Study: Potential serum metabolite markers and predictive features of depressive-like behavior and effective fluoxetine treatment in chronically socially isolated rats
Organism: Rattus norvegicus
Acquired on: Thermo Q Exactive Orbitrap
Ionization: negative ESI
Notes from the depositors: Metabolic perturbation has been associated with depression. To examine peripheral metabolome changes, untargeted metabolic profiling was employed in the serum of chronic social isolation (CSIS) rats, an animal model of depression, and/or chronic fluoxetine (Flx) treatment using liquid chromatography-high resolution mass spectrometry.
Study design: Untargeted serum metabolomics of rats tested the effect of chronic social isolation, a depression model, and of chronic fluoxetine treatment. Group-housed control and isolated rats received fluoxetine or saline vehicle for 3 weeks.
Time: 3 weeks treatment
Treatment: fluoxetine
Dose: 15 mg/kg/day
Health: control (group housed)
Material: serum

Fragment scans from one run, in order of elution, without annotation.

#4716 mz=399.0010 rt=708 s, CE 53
[52.1436,23.3],
[55.8689,23.2],
[72.2541,24.2],
[75.1394,25.6],
[91.9739,45.4],
[112.9872,100.0],
[127.0523,77.9]

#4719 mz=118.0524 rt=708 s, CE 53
[50.3618,7.1],
[52.8897,5.4],
[72.0091,56.8],
[74.0249,100.0],
[118.0526,30.5]

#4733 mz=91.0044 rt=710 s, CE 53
[54.7270,100.0]

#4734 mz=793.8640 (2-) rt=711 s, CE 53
[112.9871,100.0],
[113.9900,17.4],
[180.9740,17.2],
[219.2880,11.5],
[248.9605,13.8],
[384.9353,13.9],
[418.0777,13.0],
[520.9109,16.9],
[521.9160,16.6],
[588.8959,14.9],
[589.9039,22.4],
[657.8885,34.2],
[688.9565,16.3],
[725.8803,17.1],
[812.4954,17.0],
[1248.5045,17.7],
[1315.4501,16.5],
[1469.7576,18.2]

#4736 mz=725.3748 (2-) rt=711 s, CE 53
[112.9871,100.0],
[180.9743,6.3],
[316.9478,8.1],
[384.9355,6.0],
[452.9231,26.6],
[520.9099,15.5],
[588.8987,34.6],
[656.8873,7.3]

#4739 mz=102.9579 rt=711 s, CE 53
[57.0345,39.1],
[59.0137,100.0],
[73.0297,56.4]

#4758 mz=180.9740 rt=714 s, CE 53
[53.9877,6.0],
[72.0159,5.2],
[84.9493,5.1],
[112.9870,100.0]

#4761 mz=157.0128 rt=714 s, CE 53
[89.0252,100.0]

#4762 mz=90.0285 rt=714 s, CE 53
[76.4845,4.5],
[76.4897,4.5],
[90.0285,100.0]

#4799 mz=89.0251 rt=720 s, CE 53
[71.0139,2.7],
[87.0093,1.9],
[89.0252,100.0]

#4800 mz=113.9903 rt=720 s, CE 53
[50.9913,46.9],
[58.7750,51.2],
[65.3197,47.6],
[69.2634,49.5],
[72.2756,51.1],
[91.9768,100.0],
[107.1975,56.6]

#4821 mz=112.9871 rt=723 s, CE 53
[58.5336,21.0],
[63.4078,16.6],
[68.9957,100.0],
[77.3206,17.7],
[81.8114,20.4],
[84.9914,63.2],
[86.8341,18.5],
[91.9757,57.2]
